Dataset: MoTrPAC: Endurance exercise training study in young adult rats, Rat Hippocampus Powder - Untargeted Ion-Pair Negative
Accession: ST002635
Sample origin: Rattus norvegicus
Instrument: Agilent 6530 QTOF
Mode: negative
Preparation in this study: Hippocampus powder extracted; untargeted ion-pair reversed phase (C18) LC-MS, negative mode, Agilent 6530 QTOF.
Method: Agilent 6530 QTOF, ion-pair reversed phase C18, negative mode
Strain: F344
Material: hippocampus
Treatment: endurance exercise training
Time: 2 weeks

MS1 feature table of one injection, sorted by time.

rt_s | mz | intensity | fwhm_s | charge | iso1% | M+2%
675 | 1168.051 | 9.7e2 | 8 | 1 | 52 | -
676 | 1131.102 | 1.0e3 | 7 | - | - | -
676 | 162.983 | 9.7e2 | 9 | - | - | -
677 | 1082.167 | 1.9e3 | 6 | 1 | 47 | -
677 | 226.994 | 1.9e3 | 12 | - | - | -
677 | 535.086 | 1.2e3 | 4 | - | - | -
677 | 1129.090 | 1.1e3 | 6 | - | - | -
677 | 1082.668 | 1.1e3 | 4 | 2 | 86 | -
678 | 112.986 | 2.3e3 | 13 | - | - | -
678 | 838.127 | 1.4e3 | 7 | - | - | -
678 | 186.984 | 9.9e2 | 4 | - | - | -
678 | 207.012 | 9.6e2 | 6 | - | - | -
679 | 327.197 | 2.3e3 | 12 | - | - | -
679 | 377.190 | 1.1e3 | 10 | - | - | -
679 | 1128.086 | 9.8e2 | 8 | - | - | -
680 | 941.117 | 9.9e2 | 5 | - | - | -
681 | 999.318 | 2.2e3 | 8 | 1 | 37 | -
681 | 908.042 | 1.6e3 | 5 | - | - | -
681 | 889.027 | 1.2e3 | 7 | - | - | -
681 | 1084.291 | 1.1e3 | 6 | - | - | -
682 | 982.024 | 2.3e3 | 9 | - | - | -
682 | 886.060 | 1.4e3 | 5 | - | - | -
682 | 892.071 | 1.2e3 | 7 | - | - | -
682 | 1183.633 | 1.0e3 | 3 | - | - | -
683 | 1106.276 | 1.0e3 | 7 | 1 | 72 | -
687 | 852.088 | 2.0e3 | 7 | - | - | -
688 | 915.077 | 2.3e3 | 5 | 1 | 20 | -
688 | 937.058 | 2.2e3 | 5 | - | - | -
689 | 1022.036 | 1.4e3 | 7 | - | - | -
691 | 59.015 | 2.9e3 | 7 | - | - | -
691 | 932.131 | 9.9e2 | 5 | - | - | -
692 | 366.266 | 3.9e3 | 6 | 1 | 19 | -
692 | 372.214 | 2.8e3 | 7 | - | - | -
692 | 910.149 | 1.9e3 | 6 | 1 | 37 | 14
692 | 399.323 | 1.8e3 | 10 | - | - | -
693 | 402.298 | 2.4e3 | 8 | - | - | -
693 | 231.943 | 1.1e3 | 11 | - | - | -
695 | 612.248 | 1.4e3 | 5 | - | - | -
698 | 866.120 | 1.0e3 | 9 | - | - | -
698 | 161.914 | 9.7e2 | 12 | - | - | -
699 | 168.989 | 2.5e3 | 6 | - | - | -
700 | 477.184 | 2.3e3 | 6 | - | - | -
706 | 486.877 | 1.5e3 | 20 | - | - | -
708 | 259.001 | 1.3e3 | 17 | - | - | -
708 | 161.913 | 1.3e3 | 13 | - | - | -
709 | 357.312 | 2.4e3 | 6 | 1 | 28 | -
712 | 485.334 | 1.1e3 | 8 | - | - | -
713 | 339.302 | 3.6e3 | 10 | 1 | 26 | -
714 | 244.985 | 2.6e3 | 10 | - | - | -
714 | 401.898 | 1.4e3 | 25 | - | - | -
714 | 509.190 | 1.3e3 | 11 | 1 | 30 | -
716 | 180.989 | 1.1e3 | 9 | - | - | -
721 | 911.764 | 1.8e3 | 23 | - | - | -
724 | 741.809 | 2.1e3 | 7 | - | - | -
724 | 1081.718 | 1.6e3 | 28 | - | - | -
725 | 656.831 | 1.5e3 | 30 | - | - | -
727 | 432.272 | 2.9e3 | 8 | 1 | 36 | -
727 | 826.787 | 1.8e3 | 34 | - | - | -
727 | 571.854 | 1.7e3 | 15 | - | - | -
727 | 357.312 | 1.5e3 | 8 | - | - | -
728 | 1141.344 | 3.2e3 | 6 | 1 | 53 | 28
728 | 1163.324 | 1.9e3 | 6 | 1 | 47 | -
728 | 1166.697 | 1.3e3 | 24 | - | - | -
728 | 836.151 | 1.3e3 | 6 | - | - | -
728 | 808.597 | 1.2e3 | 21 | - | - | -
728 | 1185.309 | 9.3e2 | 6 | - | - | -
730 | 316.921 | 2.0e3 | 9 | - | - | -
730 | 996.741 | 1.9e3 | 31 | - | - | -
730 | 131.946 | 1.1e3 | 7 | - | - | -
731 | 387.025 | 1.2e3 | 6 | - | - | -
732 | 59.015 | 2.4e3 | 16 | - | - | -
732 | 551.032 | 1.7e3 | 8 | - | - | -
732 | 143.990 | 1.4e3 | 8 | - | - | -
733 | 554.010 | 1.2e3 | 5 | - | - | -
733 | 389.241 | 1.1e3 | 9 | - | - | -
734 | 430.328 | 1.3e3 | 13 | - | - | -
735 | 545.015 | 2.1e3 | 11 | - | - | -
735 | 507.975 | 1.5e3 | 13 | - | - | -
735 | 629.994 | 1.5e3 | 9 | - | - | -
735 | 119.036 | 1.2e3 | 7 | - | - | -
735 | 422.997 | 9.8e2 | 6 | - | - | -
736 | 589.979 | 1.4e3 | 23 | - | - | -
736 | 583.964 | 1.4e3 | 8 | - | - | -
736 | 547.990 | 1.3e3 | 18 | - | - | -
736 | 468.961 | 1.1e3 | 11 | - | - | -
736 | 217.002 | 1.1e3 | 12 | - | - | -
737 | 463.013 | 2.4e3 | 16 | - | - | -
737 | 465.987 | 1.6e3 | 13 | - | - | -
737 | 669.008 | 1.4e3 | 27 | - | - | -
737 | 427.353 | 1.0e3 | 11 | - | - | -
738 | 662.992 | 9.5e2 | 17 | 1 | 63 | -
739 | 627.017 | 1.6e3 | 18 | - | - | -
739 | 538.999 | 1.4e3 | 12 | - | - | -
739 | 276.993 | 1.3e3 | 14 | - | - | -
739 | 580.986 | 1.2e3 | 10 | - | - | -
739 | 621.004 | 1.2e3 | 12 | - | - | -
739 | 703.004 | 9.4e2 | 11 | - | - | -
739 | 456.994 | 9.3e2 | 12 | - | - | -
740 | 505.002 | 1.4e3 | 18 | - | - | -
742 | 225.926 | 2.6e3 | 18 | - | - | -
744 | 381.009 | 1.4e3 | 15 | - | - | -
744 | 395.883 | 1.1e3 | 10 | - | - | -
746 | 299.006 | 9.4e2 | 9 | - | - | -
747 | 1009.100 | 1.0e3 | 5 | - | - | -
748 | 414.261 | 2.5e3 | 7 | 1 | 38 | -
748 | 924.123 | 9.5e2 | 8 | - | - | -
749 | 587.006 | 1.3e3 | 34 | - | - | -
754 | 294.982 | 1.6e3 | 8 | - | - | -
754 | 879.890 | 1.1e3 | 5 | - | - | -
757 | 470.261 | 9.6e2 | 5 | - | - | -
760 | 484.376 | 1.3e3 | 6 | - | - | -
763 | 554.005 | 1.1e3 | 6 | - | - | -
766 | 627.026 | 1.2e3 | 30 | - | - | -
768 | 327.196 | 1.9e3 | 13 | - | - | -
768 | 685.047 | 1.3e3 | 7 | - | - | -
768 | 609.039 | 9.3e2 | 28 | - | - | -
769 | 595.998 | 1.2e3 | 13 | - | - | -
769 | 511.016 | 1.1e3 | 16 | - | - | -
769 | 663.033 | 9.5e2 | 12 | - | - | -
770 | 425.338 | 1.4e3 | 6 | - | - | -
770 | 719.047 | 1.1e3 | 8 | - | - | -
770 | 669.027 | 1.1e3 | 13 | - | - | -
770 | 639.012 | 9.3e2 | 12 | - | - | -
771 | 431.287 | 1.6e3 | 3 | - | - | -
772 | 597.047 | 1.1e3 | 7 | - | - | -
772 | 579.031 | 9.5e2 | 10 | - | - | -
773 | 651.048 | 1.0e3 | 10 | - | - | -
774 | 985.000 | 1.3e3 | 6 | - | - | -
774 | 661.034 | 9.7e2 | 11 | - | - | -
774 | 785.033 | 9.4e2 | 10 | - | - | -
775 | 595.030 | 1.0e3 | 8 | - | - | -
775 | 605.036 | 9.9e2 | 11 | - | - | -
776 | 725.046 | 1.1e3 | 7 | - | - | -
776 | 607.042 | 9.5e2 | 11 | - | - | -
777 | 666.057 | 9.6e2 | 13 | - | - | -
779 | 472.004 | 1.5e3 | 21 | - | - | -
779 | 735.045 | 1.4e3 | 14 | - | - | -
780 | 687.037 | 1.2e3 | 15 | - | - | -
781 | 558.328 | 2.8e3 | 5 | 1 | 25 | -
781 | 555.353 | 1.5e3 | 7 | - | - | -
781 | 727.030 | 1.4e3 | 18 | - | - | -
781 | 783.028 | 1.3e3 | 10 | - | - | -
781 | 428.276 | 1.2e3 | 7 | - | - | -
781 | 639.039 | 1.2e3 | 15 | - | - | -
781 | 631.024 | 1.1e3 | 6 | - | - | -
782 | 801.031 | 1.3e3 | 9 | - | - | -
782 | 573.034 | 1.1e3 | 9 | - | - | -
782 | 636.011 | 1.1e3 | 21 | - | - | -
782 | 511.025 | 9.4e2 | 12 | - | - | -
782 | 637.040 | 9.4e2 | 8 | - | - | -
783 | 669.048 | 1.1e3 | 8 | - | - | -
784 | 737.053 | 1.5e3 | 9 | - | - | -
784 | 683.049 | 1.4e3 | 17 | - | - | -
784 | 697.038 | 1.3e3 | 21 | - | - | -
784 | 751.039 | 1.3e3 | 19 | - | - | -
784 | 583.035 | 1.2e3 | 9 | - | - | -
784 | 611.041 | 1.2e3 | 15 | - | - | -
784 | 827.039 | 1.2e3 | 16 | - | - | -
784 | 651.038 | 1.1e3 | 11 | - | - | -
784 | 847.038 | 1.1e3 | 9 | - | - | -
784 | 749.052 | 1.1e3 | 24 | - | - | -
785 | 627.036 | 1.6e3 | 15 | - | - | -
785 | 615.030 | 1.4e3 | 19 | - | - | -
785 | 813.049 | 1.3e3 | 13 | - | - | -
785 | 779.045 | 1.1e3 | 12 | - | - | -
785 | 841.034 | 1.0e3 | 12 | - | - | -
786 | 629.041 | 1.4e3 | 9 | - | - | -
786 | 401.338 | 1.2e3 | 6 | - | - | -
786 | 869.063 | 1.2e3 | 9 | - | - | -
786 | 667.047 | 1.1e3 | 9 | - | - | -
786 | 807.057 | 1.0e3 | 9 | - | - | -
787 | 761.045 | 1.4e3 | 23 | - | - | -
787 | 777.040 | 1.2e3 | 22 | - | - | -
787 | 879.038 | 9.5e2 | 17 | - | - | -
788 | 695.033 | 1.5e3 | 13 | - | - | -
788 | 607.031 | 1.4e3 | 6 | - | - | -
788 | 385.271 | 1.3e3 | 6 | - | - | -
788 | 555.011 | 1.2e3 | 8 | - | - | -
788 | 613.036 | 1.1e3 | 9 | - | - | -
788 | 569.032 | 1.1e3 | 7 | - | - | -
788 | 925.045 | 1.1e3 | 14 | - | - | -
789 | 705.039 | 1.7e3 | 19 | - | - | -
789 | 795.034 | 1.4e3 | 14 | - | - | -
789 | 554.006 | 1.2e3 | 31 | - | - | -
789 | 648.037 | 1.2e3 | 9 | - | - | -
789 | 555.041 | 1.2e3 | 8 | - | - | -
789 | 577.031 | 1.1e3 | 16 | 1 | 48 | -
789 | 559.028 | 9.5e2 | 8 | - | - | -
790 | 356.171 | 4.5e3 | 5 | 1 | 18 | -
790 | 731.047 | 1.4e3 | 11 | - | - | -
790 | 789.041 | 1.4e3 | 17 | 1 | 52 | -
790 | 687.036 | 1.3e3 | 5 | - | - | -
790 | 457.184 | 1.2e3 | 4 | - | - | -
790 | 784.032 | 1.1e3 | 7 | - | - | -
790 | 565.045 | 1.1e3 | 14 | - | - | -
790 | 889.038 | 1.0e3 | 6 | - | - | -
790 | 672.044 | 1.0e3 | 18 | - | - | -
791 | 293.176 | 3.3e3 | 5 | - | - | -
791 | 378.155 | 2.8e3 | 5 | - | - | -
791 | 375.179 | 1.8e3 | 5 | - | - | -
